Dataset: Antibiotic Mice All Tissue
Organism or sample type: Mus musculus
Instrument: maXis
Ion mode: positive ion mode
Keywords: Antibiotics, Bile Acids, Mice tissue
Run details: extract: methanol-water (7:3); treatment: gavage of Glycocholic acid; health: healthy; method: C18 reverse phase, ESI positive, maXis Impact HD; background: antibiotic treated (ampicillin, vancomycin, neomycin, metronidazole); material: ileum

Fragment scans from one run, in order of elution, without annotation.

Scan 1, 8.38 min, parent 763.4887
Peak;m/z (Th);Abund
1;184.0705;100
2;763.4938;30
3;185.0770;8
4;666.4528;3

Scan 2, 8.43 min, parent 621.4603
Peak;m/z (Th);Abund
1;539.9976;100
2;621.4611;89
3;337.2310;48
4;558.0068;31
5;477.9817;30
6;455.9782;27
7;475.9933;17
8;413.9696;14
9;393.9709;13
10;541.0092;12
11;351.9586;11
12;457.9730;9
13;287.9459;8
14;338.2343;7
15;370.9439;7
16;245.9315;7
17;331.9504;6
18;478.9857;6
19;328.9566;6
20;274.9344;6
21;415.9810;6
22;236.1871;6
23;269.9351;5
24;169.0915;5
25;540.9695;5
26;354.9354;5
27;416.9499;5
28;348.9512;5

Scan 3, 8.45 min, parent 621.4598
Peak;m/z (Th);Abund
1;540.0005;100
2;477.9842;30
3;621.4641;26
4;475.9843;23
5;558.0058;23
6;393.9782;20
7;540.9868;14
8;338.2401;12
9;559.0231;12
10;353.9492;11
11;291.9313;11
12;274.9316;10
13;287.9465;9
14;415.9611;9
15;371.9662;9
16;395.9622;9
17;478.9795;8
18;331.9500;8
19;373.9529;8
20;476.9824;8
21;560.0144;8
22;204.9688;7
23;351.9519;7
24;455.9547;7
25;337.2362;7
26;351.9160;6
27;208.0473;6
28;123.9968;6

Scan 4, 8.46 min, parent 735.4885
Peak;m/z (Th);Abund
1;184.0704;100
2;735.4929;21
3;185.0723;12
4;351.2538;12
5;407.2371;8
6;133.0905;7
7;147.1072;6
8;408.2170;6
9;97.0974;5
10;554.5666;4
11;169.0248;4
12;253.2085;4
13;142.0449;4

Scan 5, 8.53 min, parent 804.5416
Peak;m/z (Th);Abund
1;184.0712;100
2;146.9811;35
3;621.4729;13
4;497.2566;11
5;804.5482;10
6;745.4728;10
7;802.5220;7
8;623.4993;6
9;747.4785;5
10;749.5059;5
11;599.4934;5
12;622.4884;5
13;185.0719;4
14;283.9880;4
15;746.4824;4
16;619.4678;4
17;86.0976;4
18;624.4961;3

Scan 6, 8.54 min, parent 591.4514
Peak;m/z (Th);Abund
1;591.4549;100
2;293.2029;48
3;321.2338;30
4;294.2110;12
5;295.2040;4
6;589.4332;4
7;109.1001;3
8;203.0521;3
9;322.2821;3
10;142.0464;3
11;323.2403;3
12;379.2332;3
13;234.1821;3
14;293.1099;2
15;159.0794;2
16;140.0655;2
17;137.1255;2
18;193.1183;2
19;322.2421;2
20;138.0996;2

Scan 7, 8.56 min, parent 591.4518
Peak;m/z (Th);Abund
1;591.4516;100
2;293.2045;33
3;321.2352;26
4;294.2043;4
5;322.2383;3
6;147.1153;2
7;400.3037;1
8;294.1644;1
9;167.0311;1
10;575.2516;1
11;109.0995;1
12;533.2490;1
13;291.2133;1
14;287.9318;1
15;421.2512;1

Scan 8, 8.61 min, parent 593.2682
Peak;m/z (Th);Abund
1;593.2714;100
2;591.4496;53
3;533.2443;41
4;534.2490;15
5;321.2384;14
6;293.2054;12
7;294.2112;10
8;505.2005;8
9;460.2121;7
10;506.2231;6
11;253.2025;6
12;458.3250;6
13;477.2145;6
14;221.1185;6
15;308.2208;6
16;590.4593;6
17;322.2388;6
18;163.1009;5
19;590.4046;5
20;290.1612;5
21;267.1019;5
22;519.2289;5
23;535.1579;5

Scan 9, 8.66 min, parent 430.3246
Peak;m/z (Th);Abund
1;120.0798;100
2;166.0809;26
3;149.0592;15
4;121.0834;8
5;120.0492;5
6;167.0812;5
7;121.1029;5
8;111.0747;4
9;150.0612;4
10;215.0280;4
11;130.0465;4

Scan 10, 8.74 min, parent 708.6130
Peak;m/z (Th);Abund
1;365.2974;100
2;184.0707;65
3;366.2972;16
4;185.0771;12
5;161.1098;10
6;103.0715;7
7;186.0792;7
8;377.2393;6
9;111.0855;6
10;205.0867;5
11;133.0987;5
12;535.3010;5
13;235.1351;4

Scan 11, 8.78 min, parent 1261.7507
Peak;m/z (Th);Abund
1;366.1351;100
2;367.1392;17
3;204.0841;14
4;186.0729;3

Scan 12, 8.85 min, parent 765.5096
Peak;m/z (Th);Abund
1;184.0708;100
2;623.4984;17
3;765.5113;16
4;625.5150;12
5;624.5126;11
6;119.0829;8
7;185.0593;6
8;330.2745;6
9;147.0960;5
10;97.0645;5
11;299.1442;5
12;117.1001;5
13;131.0898;4
14;366.2091;4
15;97.0943;4
16;164.1017;4
17;341.3116;4
18;286.9178;4

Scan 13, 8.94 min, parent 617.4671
Peak;m/z (Th);Abund
1;319.2208;100
2;321.2368;71
3;320.2223;25
4;322.2221;17
5;617.4708;14
6;540.0123;10
7;614.4566;9
8;145.0941;6
9;199.1494;6
10;251.1699;5
11;129.0677;5
12;166.0871;5
13;111.0632;5
14;81.0694;5
15;211.0948;5
16;83.0892;4
17;186.1281;4
18;125.1298;4
19;120.0823;4
20;110.0939;4
21;157.1201;4
22;163.1376;4
23;177.1693;4
24;255.1725;4
25;321.1760;4

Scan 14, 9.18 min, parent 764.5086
Peak;m/z (Th);Abund
1;184.0703;100
2;185.0727;27
3;625.5082;14
4;133.0841;11
5;626.5334;9
6;623.4857;8
7;235.0923;8
8;87.0486;7
9;189.1561;7
10;622.4902;7
11;373.2661;6
12;624.5072;6
13;103.0769;6
14;626.5040;6
15;147.0375;6
16;184.8571;5
17;137.0957;5
18;341.2965;5

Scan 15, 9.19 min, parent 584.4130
Peak;m/z (Th);Abund
1;299.1326;100
2;159.1145;51
3;185.1308;49
4;145.0987;46
5;183.1138;41
6;352.2353;41
7;165.0880;35
8;105.0684;32
9;221.1490;32
10;157.0977;32
11;175.1438;32
12;173.1303;28
13;213.1576;26
14;131.0833;25
15;207.1358;24
16;203.1357;24
17;172.1196;23
18;193.1153;23
19;504.3570;21
20;147.1140;20
21;123.0755;19
22;133.0956;19
23;195.1169;19
24;107.0828;19
25;119.0834;17
26;184.1203;17
27;286.1318;16
28;219.1373;16

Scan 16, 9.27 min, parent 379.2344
Peak;m/z (Th);Abund
1;251.0781;100
2;308.1474;25
3;252.0782;12
4;209.0583;9
5;238.0682;8
6;252.0461;6
7;184.0730;6
8;247.0672;6
9;276.1314;5
10;279.1225;5
11;187.1121;5
12;305.1325;5
13;117.0187;5
14;134.1006;5
15;207.0886;5

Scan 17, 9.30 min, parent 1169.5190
Peak;m/z (Th);Abund
1;584.2545;100
2;585.2673;97
3;299.1356;87
4;300.1360;23
5;586.2639;20
6;286.1262;17
7;301.1476;5
8;586.1979;4
9;300.0811;4
10;587.2822;4
11;203.1229;4
12;524.1896;3
13;286.0845;3
14;583.2660;3

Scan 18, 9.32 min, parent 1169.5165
Peak;m/z (Th);Abund
1;584.2583;100
2;585.2635;79
3;299.1353;55
4;586.2589;16
5;286.1304;11
6;300.1361;11
7;584.1559;6
8;587.2512;5
9;228.0593;4
10;585.1765;4
11;680.6064;4
12;527.2666;3

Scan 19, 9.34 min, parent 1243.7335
Peak;m/z (Th);Abund
1;366.1332;100
2;367.1433;14
3;367.1014;10
4;186.0773;10
5;536.5167;9
6;204.0824;6
7;296.2255;5
8;611.4424;4

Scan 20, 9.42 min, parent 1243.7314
Peak;m/z (Th);Abund
1;366.1336;100
2;367.1307;17
3;204.0942;11
4;205.0895;9
5;186.0771;7
6;308.2964;7
7;223.0937;7
8;173.1144;6

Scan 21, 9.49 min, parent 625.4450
Peak;m/z (Th);Abund
1;622.0245;100
2;623.0233;42
3;165.0892;39
4;539.9975;14
5;199.0178;10
6;141.0145;6
7;125.9961;5
8;415.9377;5
9;98.1019;5
10;477.9853;5
11;431.3728;5
12;541.0137;4
13;353.9484;4
14;431.3379;4
15;414.9273;4
16;129.0884;4
17;354.9445;4

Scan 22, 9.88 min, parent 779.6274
Peak;m/z (Th);Abund
1;184.0710;100
2;554.5063;14
3;572.5174;13
4;108.0885;6
5;573.5284;5
6;133.1021;5
7;146.9776;5
8;185.0827;5
9;721.4648;5
10;97.1020;5

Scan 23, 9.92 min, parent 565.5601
Peak;m/z (Th);Abund
1;264.2648;100
2;282.2740;62
3;310.3047;45
4;283.2780;15
5;311.3075;14
6;265.2666;12
7;252.2647;9
8;309.3258;9
9;281.2948;8
10;299.3017;7
11;225.1697;7
12;310.2658;7
13;327.3453;6
14;124.1194;5
15;328.3352;5
16;161.0924;5
17;264.2128;4
18;217.0825;4
19;161.1368;4
20;189.1546;4
21;311.2472;4
22;266.2814;4
23;239.1695;4
24;244.1789;4

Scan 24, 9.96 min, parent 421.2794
Peak;m/z (Th);Abund
1;251.0777;100
2;252.0815;23
3;321.1540;11
4;350.1928;6
5;309.1544;4
6;322.1635;3
7;308.1483;3

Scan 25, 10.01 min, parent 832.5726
Peak;m/z (Th);Abund
1;184.0703;100
2;185.0761;17
3;117.0918;13
4;829.5338;6
5;215.1691;5
6;349.2094;5
7;162.1066;5
8;97.0557;5
9;385.2571;5
10;235.1478;5
11;177.0581;5
12;421.2971;5
13;233.1667;4
14;512.0179;4

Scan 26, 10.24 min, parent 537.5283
Peak;m/z (Th);Abund
1;282.2759;100
2;281.2915;24
3;283.2798;22
4;299.2997;7
5;254.2328;4
6;300.3051;4

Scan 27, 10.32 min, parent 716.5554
Peak;m/z (Th);Abund
1;264.2654;100
2;252.2632;16
3;518.4857;12
4;265.2652;9
5;519.4808;8
6;536.5071;7
7;506.4895;7
8;488.4710;5
9;520.4564;4
10;162.9003;4
11;272.2503;4
12;507.4980;4
13;520.5035;4
14;135.1143;4
15;396.1591;4
16;247.2361;4
17;447.3630;4

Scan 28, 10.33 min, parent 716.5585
Peak;m/z (Th);Abund
1;264.2653;100
2;252.2635;27
3;518.4891;26
4;265.2717;19
5;282.2739;16
6;272.2578;8
7;536.5017;7
8;679.4796;7
9;506.4971;6
10;519.4909;6
11;253.2651;5
12;520.4996;5
13;247.2353;4
14;538.5150;4
15;254.2519;4
16;211.2088;4
17;283.2818;4
18;266.2771;3
19;314.2682;3

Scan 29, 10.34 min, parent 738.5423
Peak;m/z (Th);Abund
1;738.5327;100
2;175.1288;18
3;117.0890;17
4;233.1692;14
5;447.2905;12
6;157.1211;11
7;505.3186;9
8;184.0674;8
9;329.1861;7
10;118.0939;6
11;622.0275;6
12;309.2362;6
13;164.9219;5
14;599.4891;5
15;622.4112;5
16;674.5302;5
17;101.0635;5
18;281.0202;5
19;442.3076;5
20;490.3029;5
21;206.1358;5
22;291.2101;5
23;441.3237;5
24;178.1439;4
25;330.2757;4
26;295.2628;4
27;511.1090;4

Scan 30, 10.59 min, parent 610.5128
Peak;m/z (Th);Abund
1;264.2643;100
2;282.2723;14
3;252.2638;14
4;283.2708;10
5;265.2683;10
6;142.9367;4
7;267.2111;4
8;163.0934;4
9;608.4912;4
10;81.0719;4
11;445.1474;3

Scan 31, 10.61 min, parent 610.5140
Peak;m/z (Th);Abund
1;264.2643;100
2;265.2720;15
3;282.2712;12
4;252.2689;8
5;117.0875;5
6;331.2109;5
7;79.0535;4
8;95.0876;3
9;447.2979;3

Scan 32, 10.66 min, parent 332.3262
Peak;m/z (Th);Abund
1;91.0534;100
2;240.2667;47
3;92.0558;22
4;332.3271;10
5;241.2723;6
6;93.0623;3

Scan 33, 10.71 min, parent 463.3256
Peak;m/z (Th);Abund
1;251.0778;100
2;351.2026;30
3;252.0835;27
4;363.2068;20
5;239.0777;20
6;350.1937;13
7;352.2015;7
8;264.0828;6
9;364.2045;6
10;223.0858;6
11;294.1264;5
12;253.0749;4
13;322.1627;4
14;235.0846;4
15;176.0593;3
16;334.1617;3

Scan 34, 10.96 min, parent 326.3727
Peak;m/z (Th);Abund
1;186.2186;100
2;326.3718;70
3;184.2017;13
4;187.2233;9
5;82.9485;4

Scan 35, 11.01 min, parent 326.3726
Peak;m/z (Th);Abund
1;186.2197;100
2;326.3747;82
3;187.2234;15
4;184.2042;14

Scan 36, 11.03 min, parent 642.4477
Peak;m/z (Th);Abund
1;584.4905;100
2;585.4967;41
3;586.5001;12
4;605.4511;11
5;176.0627;11
6;256.8190;11
7;134.0185;9
8;607.4553;9
9;606.4373;8
10;80.9496;8
11;603.4229;7
12;138.9074;6
13;325.2047;6
14;639.4778;5
15;280.8368;5
16;640.4993;5
17;164.9184;4
18;265.2588;4
19;587.4315;4
20;604.3816;4
21;254.8196;4
22;198.8560;4
23;176.9887;4
24;196.8595;4
25;449.0206;4
26;309.8882;3
27;604.4446;3
28;608.4509;3

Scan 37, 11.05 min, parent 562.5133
Peak;m/z (Th);Abund
1;264.2641;100
2;282.2718;19
3;262.2526;13
4;265.2637;10
5;559.4882;8
6;81.0717;6
7;263.2452;5
8;265.2199;5
9;311.1796;5
10;280.2724;5
11;263.9261;5
12;560.5253;5
13;135.1174;4
14;280.2432;4
15;207.0927;4

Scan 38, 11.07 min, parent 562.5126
Peak;m/z (Th);Abund
1;264.2643;100
2;265.2679;32
3;282.2715;16
4;252.2681;11
5;262.2488;10
6;560.5168;4
7;266.2750;4
8;253.2699;4
9;283.2798;3

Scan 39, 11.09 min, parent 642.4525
Peak;m/z (Th);Abund
1;584.4918;100
2;585.4979;51
3;586.5059;11
4;584.4086;7
5;607.4538;7
6;603.3995;6
7;80.9462;5
8;616.9418;5
9;393.1147;4
10;325.2154;4
11;207.9693;4
12;317.0442;4

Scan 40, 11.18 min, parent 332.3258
Peak;m/z (Th);Abund
1;91.0539;100
2;240.2636;45
3;332.3238;12
4;92.0581;9
5;241.2720;6

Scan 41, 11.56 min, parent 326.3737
Peak;m/z (Th);Abund
1;186.2193;100
2;326.3732;99
3;187.2226;13
4;184.2053;9

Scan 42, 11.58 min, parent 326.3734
Peak;m/z (Th);Abund
1;186.2196;100
2;326.3732;88
3;187.2229;15
4;184.2032;10

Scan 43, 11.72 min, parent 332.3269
Peak;m/z (Th);Abund
1;91.0536;100
2;240.2654;59
3;241.2706;15
4;332.3264;13
5;92.0566;5
6;242.2722;4
7;240.2291;4

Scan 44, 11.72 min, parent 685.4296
Peak;m/z (Th);Abund
1;685.4280;100
2;619.4587;4
3;134.9956;3
4;497.2617;3
5;553.3247;2
6;227.9492;2
7;176.0649;2
8;339.9573;2
9;236.1318;2
10;134.0211;2
11;357.0760;2

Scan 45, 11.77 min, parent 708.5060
Peak;m/z (Th);Abund
1;607.3843;100
2;551.3253;97
3;663.4435;66
4;495.2611;63
5;552.3182;43
6;664.4563;38
7;608.3937;28
8;496.2704;17
9;609.3958;16
10;639.4802;16
11;439.2049;13
12;553.3331;12
13;607.2773;11
14;608.3337;10
15;193.0860;6
16;134.0164;6
17;260.0042;5
18;553.2845;5
19;608.2833;5
20;640.5026;5
21;665.4490;5
22;162.0502;5
23;626.9759;5

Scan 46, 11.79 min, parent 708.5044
Peak;m/z (Th);Abund
1;607.3876;100
2;551.3246;79
3;495.2638;70
4;608.3926;47
5;552.3278;45
6;663.4445;43
7;664.4506;35
8;496.2682;27
9;439.2014;13
10;609.3847;11
11;497.2736;9
12;440.2080;9
13;639.5089;7
14;484.2006;5
15;429.3876;5
16;519.9223;5
17;665.4606;5
18;495.1794;5
19;640.4996;5

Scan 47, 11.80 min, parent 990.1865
Peak;m/z (Th);Abund
1;326.3734;100
2;332.3276;19
3;327.3668;14
4;233.1686;10
5;331.1842;10
6;326.3297;10
7;685.4282;9
8;324.7979;8
9;685.3953;8
10;115.0778;7
11;329.0108;7
12;327.1203;6
13;206.1155;6
14;702.4016;5
15;324.8790;5
16;563.3286;5

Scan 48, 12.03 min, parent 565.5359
Peak;m/z (Th);Abund
1;264.2633;100
2;265.2702;19
3;282.2708;17
4;252.2628;9
5;265.2433;8
6;283.2749;8
7;262.2493;7
8;253.2698;5
9;95.0882;4
10;90.9745;4
11;111.1146;3

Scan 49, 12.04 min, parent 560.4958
Peak;m/z (Th);Abund
1;560.4917;100
2;264.2608;22
3;252.2652;8
4;132.9853;6
5;109.1040;6
6;334.9999;5
7;454.9694;5

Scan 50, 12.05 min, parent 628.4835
Peak;m/z (Th);Abund
1;560.4958;100
2;561.5000;56
3;560.4222;10
4;282.2416;6
5;562.4989;6
6;588.9497;5
7;133.9788;5
8;563.4040;5

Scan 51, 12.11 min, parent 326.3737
Peak;m/z (Th);Abund
1;186.2196;100
2;326.3753;84
3;184.2047;22
4;187.2244;13
5;185.2080;5

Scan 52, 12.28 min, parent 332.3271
Peak;m/z (Th);Abund
1;91.0562;100
2;240.2669;47
3;92.0598;16
4;241.2611;7
5;90.9724;5
6;156.0638;5

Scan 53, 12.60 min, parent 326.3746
Peak;m/z (Th);Abund
1;186.2206;100
2;326.3752;87
3;187.2227;12
4;184.2040;11

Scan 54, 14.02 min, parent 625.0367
Peak;m/z (Th);Abund
1;622.0297;100
2;623.0319;25
3;540.0060;18
4;477.9882;7
5;475.9919;5
6;558.0112;4
7;455.9864;4
8;393.9710;4
9;415.9712;3
10;331.9517;3
